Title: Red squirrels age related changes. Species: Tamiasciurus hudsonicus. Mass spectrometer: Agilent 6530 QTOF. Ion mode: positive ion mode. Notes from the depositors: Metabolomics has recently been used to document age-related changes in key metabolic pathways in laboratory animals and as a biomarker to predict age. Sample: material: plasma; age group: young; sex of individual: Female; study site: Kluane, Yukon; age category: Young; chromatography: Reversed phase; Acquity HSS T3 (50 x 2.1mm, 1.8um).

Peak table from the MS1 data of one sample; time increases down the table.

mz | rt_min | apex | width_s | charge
605.479 | 26.69 | 2.7e3 | 8 | 1
850.640 | 26.71 | 3.4e3 | 16 | -
892.742 | 26.71 | 3.0e3 | 12 | -
897.695 | 26.72 | 1.3e4 | 16 | 1
853.716 | 26.72 | 3.6e3 | 13 | 1
895.728 | 26.72 | 2.9e3 | 8 | -
927.744 | 26.73 | 9.9e3 | 14 | -
899.716 | 26.73 | 9.4e3 | 12 | -
907.771 | 26.73 | 6.4e3 | 12 | -
885.550 | 26.73 | 2.7e3 | 12 | 1
668.591 | 26.74 | 1.6e4 | 5 | -
646.614 | 26.74 | 3.2e3 | 7 | 1
167.067 | 26.74 | 2.8e3 | 61 | -
662.605 | 26.74 | 9.7e3 | 9 | 1
628.581 | 26.74 | 2.7e3 | 4 | -
928.750 | 26.75 | 7.0e3 | 14 | -
828.661 | 26.75 | 5.1e3 | 10 | 1
798.677 | 26.75 | 4.2e3 | 4 | 1
158.999 | 26.75 | 3.1e3 | 67 | -
843.675 | 26.77 | 2.7e3 | 8 | 1
749.550 | 26.78 | 9.6e3 | 13 | 1
313.274 | 26.78 | 4.3e3 | 6 | 1
627.555 | 26.78 | 3.9e3 | 6 | -
758.582 | 26.78 | 2.7e3 | 17 | -
640.599 | 26.79 | 1.5e4 | 7 | 1
317.241 | 26.79 | 6.1e3 | 8 | 2
690.451 | 26.79 | 3.5e3 | 8 | -
675.474 | 26.79 | 3.5e3 | 6 | -
595.526 | 26.79 | 2.8e3 | 7 | 1
317.243 | 26.79 | 6.2e3 | 8 | 2
339.290 | 26.79 | 3.9e3 | 5 | 1
690.460 | 26.79 | 3.5e3 | 7 | -
679.491 | 26.79 | 3.4e3 | 7 | -
681.509 | 26.80 | 1.2e4 | 6 | 1
641.598 | 26.80 | 6.8e3 | 7 | -
626.572 | 26.80 | 4.9e3 | 8 | -
800.659 | 26.80 | 3.3e3 | 11 | -
633.492 | 26.80 | 3.1e3 | 8 | -
167.011 | 26.81 | 6.9e3 | 67 | -
900.720 | 26.82 | 5.2e3 | 11 | -
788.635 | 26.82 | 4.4e3 | 4 | -
839.639 | 26.83 | 5.7e3 | 5 | -
970.787 | 26.83 | 4.4e3 | 9 | 1
774.611 | 26.83 | 3.9e3 | 6 | -
155.003 | 26.83 | 3.9e3 | 66 | -
828.690 | 26.83 | 2.7e3 | 2 | -
915.743 | 26.83 | 2.6e3 | 3 | -
838.635 | 26.84 | 9.1e3 | 7 | 1
880.745 | 26.84 | 7.8e3 | 13 | -
909.555 | 26.84 | 3.5e3 | 7 | -
305.021 | 26.84 | 2.9e3 | 5 | -
608.599 | 26.84 | 4.5e3 | 6 | 1
630.581 | 26.85 | 1.3e4 | 5 | 1
877.726 | 26.85 | 1.1e4 | 13 | 1
931.759 | 26.85 | 4.7e3 | 13 | -
905.754 | 26.85 | 4.4e3 | 11 | -
824.657 | 26.85 | 3.1e3 | 6 | -
590.587 | 26.85 | 2.8e3 | 6 | 1
891.740 | 26.85 | 2.8e3 | 10 | -
879.741 | 26.86 | 1.3e4 | 13 | -
655.530 | 26.86 | 1.1e4 | 6 | 1
908.770 | 26.86 | 4.5e3 | 12 | -
827.707 | 26.86 | 4.0e3 | 13 | -
901.723 | 26.86 | 2.6e3 | 10 | -
876.719 | 26.88 | 1.0e4 | 12 | -
921.745 | 26.88 | 8.3e3 | 14 | -
881.752 | 26.88 | 7.6e3 | 13 | 1
865.726 | 26.88 | 4.9e3 | 7 | -
74.097 | 26.88 | 3.8e3 | 13 | -
809.628 | 26.88 | 3.7e3 | 9 | -
817.880 | 26.89 | 1.2e4 | 7 | -
971.077 | 26.89 | 3.4e3 | 12 | -
922.275 | 26.90 | 8.7e3 | 12 | -
174.971 | 26.90 | 8.3e3 | 12 | -
141.000 | 26.91 | 1.3e4 | 12 | -
173.975 | 26.91 | 8.3e3 | 12 | -
835.901 | 26.91 | 6.6e3 | 7 | -
900.985 | 26.91 | 5.3e3 | 12 | -
691.742 | 26.91 | 3.8e3 | 3 | -
854.935 | 26.91 | 2.9e3 | 4 | -
721.770 | 26.91 | 2.6e3 | 9 | 1
176.967 | 26.92 | 5.2e3 | 12 | -
688.800 | 26.93 | 1.1e4 | 7 | 1
159.992 | 26.93 | 7.0e3 | 12 | -
666.802 | 26.93 | 6.0e3 | 8 | -
673.760 | 26.93 | 5.3e3 | 12 | -
893.982 | 26.93 | 4.3e3 | 12 | 1
426.409 | 26.93 | 2.8e3 | 8 | -
925.060 | 26.93 | 2.7e3 | 11 | -
97.963 | 26.93 | 2.6e3 | 12 | -
369.424 | 26.94 | 1.6e4 | 12 | -
143.036 | 26.94 | 3.9e3 | 6 | -
139.986 | 26.94 | 2.7e3 | 10 | -
188.996 | 26.94 | 2.7e3 | 12 | -
138.976 | 26.94 | 4.4e3 | 13 | -
687.746 | 26.94 | 2.8e3 | 12 | -
800.876 | 26.95 | 5.4e3 | 12 | -
932.031 | 26.95 | 4.9e3 | 12 | -
923.027 | 26.95 | 4.0e3 | 12 | 1
159.008 | 26.95 | 3.4e3 | 12 | -
186.005 | 26.95 | 2.9e3 | 12 | -
182.985 | 26.96 | 6.5e3 | 11 | -
909.812 | 26.96 | 3.5e3 | 12 | -
923.276 | 26.96 | 2.7e3 | 12 | -
875.961 | 26.97 | 1.7e4 | 14 | 1
930.027 | 26.97 | 1.6e4 | 12 | -
899.979 | 26.97 | 8.4e3 | 12 | -
98.957 | 26.97 | 3.7e3 | 12 | -
943.077 | 26.97 | 2.7e3 | 12 | -
290.974 | 26.97 | 2.6e3 | 12 | -
631.653 | 26.98 | 3.1e3 | 8 | 1
882.004 | 26.99 | 9.3e3 | 14 | 1
866.971 | 26.99 | 4.5e3 | 11 | -
758.804 | 26.99 | 4.4e3 | 7 | -
870.993 | 26.99 | 3.3e3 | 12 | -
904.003 | 26.99 | 1.5e4 | 11 | -
879.991 | 26.99 | 1.4e4 | 12 | 1
877.975 | 26.99 | 1.3e4 | 11 | 1
908.033 | 26.99 | 7.0e3 | 14 | 1
850.920 | 26.99 | 3.4e3 | 9 | -
915.044 | 26.99 | 3.1e3 | 12 | -
891.998 | 26.99 | 3.1e3 | 12 | 1
885.802 | 26.99 | 2.7e3 | 12 | -
833.939 | 26.99 | 2.6e3 | 9 | -
867.978 | 27.00 | 4.6e3 | 10 | 1
393.377 | 27.00 | 3.0e3 | 12 | -
954.039 | 27.00 | 3.0e3 | 10 | 1
874.987 | 27.00 | 2.7e3 | 10 | -
931.032 | 27.01 | 9.6e3 | 13 | -
169.996 | 27.01 | 6.7e3 | 12 | -
873.953 | 27.01 | 4.8e3 | 10 | -
827.939 | 27.01 | 4.2e3 | 12 | -
167.079 | 27.01 | 2.8e3 | 11 | -
839.933 | 27.02 | 1.1e4 | 8 | 1
143.036 | 27.02 | 3.8e3 | 4 | -
874.968 | 27.02 | 3.2e3 | 4 | -
905.009 | 27.03 | 9.5e3 | 12 | 1
167.022 | 27.03 | 7.2e3 | 12 | -
934.013 | 27.03 | 3.9e3 | 10 | -
656.763 | 27.03 | 3.7e3 | 6 | -
135.930 | 27.03 | 3.5e3 | 12 | -
915.996 | 27.03 | 3.4e3 | 11 | 1
865.970 | 27.04 | 7.3e3 | 12 | -
74.087 | 27.04 | 3.6e3 | 12 | -
609.151 | 27.04 | 3.2e3 | 12 | -
206.009 | 27.04 | 3.3e3 | 11 | -
142.995 | 27.05 | 5.1e3 | 12 | -
215.012 | 27.05 | 3.4e3 | 12 | -
909.989 | 27.06 | 5.5e3 | 6 | -
693.727 | 27.06 | 4.6e3 | 3 | -
601.495 | 27.06 | 3.1e3 | 4 | -
881.751 | 27.09 | 6.9e3 | 4 | -
705.501 | 27.09 | 6.1e3 | 6 | -
786.602 | 27.09 | 6.0e3 | 6 | -
842.667 | 27.09 | 4.2e3 | 6 | 1
763.179 | 27.09 | 2.7e3 | 4 | -
621.546 | 27.09 | 8.7e3 | 5 | 1
627.541 | 27.09 | 4.6e3 | 8 | -
787.626 | 27.09 | 3.4e3 | 4 | -
694.549 | 27.09 | 3.1e3 | 5 | -
784.568 | 27.09 | 2.6e3 | 11 | -
330.250 | 27.10 | 1.3e4 | 5 | 2
701.488 | 27.10 | 8.2e3 | 5 | 1
716.473 | 27.10 | 6.8e3 | 6 | 1
677.468 | 27.10 | 4.9e3 | 6 | 1
788.633 | 27.10 | 3.7e3 | 7 | -
652.588 | 27.11 | 8.2e3 | 7 | 1
659.504 | 27.11 | 5.7e3 | 7 | 1
703.499 | 27.11 | 4.1e3 | 5 | -
706.499 | 27.11 | 3.2e3 | 5 | 1
891.731 | 27.11 | 2.7e3 | 4 | -
711.524 | 27.12 | 4.2e3 | 4 | 1
693.544 | 27.13 | 6.1e3 | 7 | 1
185.110 | 27.13 | 2.6e3 | 5 | -
662.570 | 27.14 | 2.8e3 | 7 | 1
98.962 | 27.16 | 3.5e3 | 57 | -
816.685 | 27.16 | 2.9e3 | 3 | -
808.590 | 27.18 | 2.9e3 | 20 | -
896.612 | 27.19 | 7.5e3 | 6 | -
897.644 | 27.19 | 6.1e3 | 3 | -
826.664 | 27.19 | 3.6e3 | 8 | -
885.619 | 27.19 | 2.7e3 | 4 | -
420.320 | 27.19 | 1.3e4 | 8 | 2
891.710 | 27.19 | 3.3e3 | 6 | -
953.752 | 27.19 | 2.7e3 | 9 | -
810.604 | 27.19 | 2.6e3 | 9 | -
837.680 | 27.20 | 5.4e3 | 8 | 1
898.736 | 27.20 | 3.4e3 | 4 | -
167.067 | 27.20 | 2.6e3 | 12 | -
816.697 | 27.21 | 4.3e3 | 9 | -
605.523 | 27.22 | 4.6e3 | 6 | -
900.729 | 27.22 | 3.6e3 | 11 | -
173.962 | 27.24 | 7.8e3 | 57 | -
815.699 | 27.24 | 7.4e3 | 10 | -
182.971 | 27.24 | 6.2e3 | 13 | -
910.712 | 27.24 | 4.2e3 | 9 | -
896.729 | 27.24 | 3.2e3 | 4 | -
876.725 | 27.25 | 7.6e3 | 30 | -
670.582 | 27.25 | 4.2e3 | 5 | -
205.988 | 27.25 | 3.2e3 | 57 | -
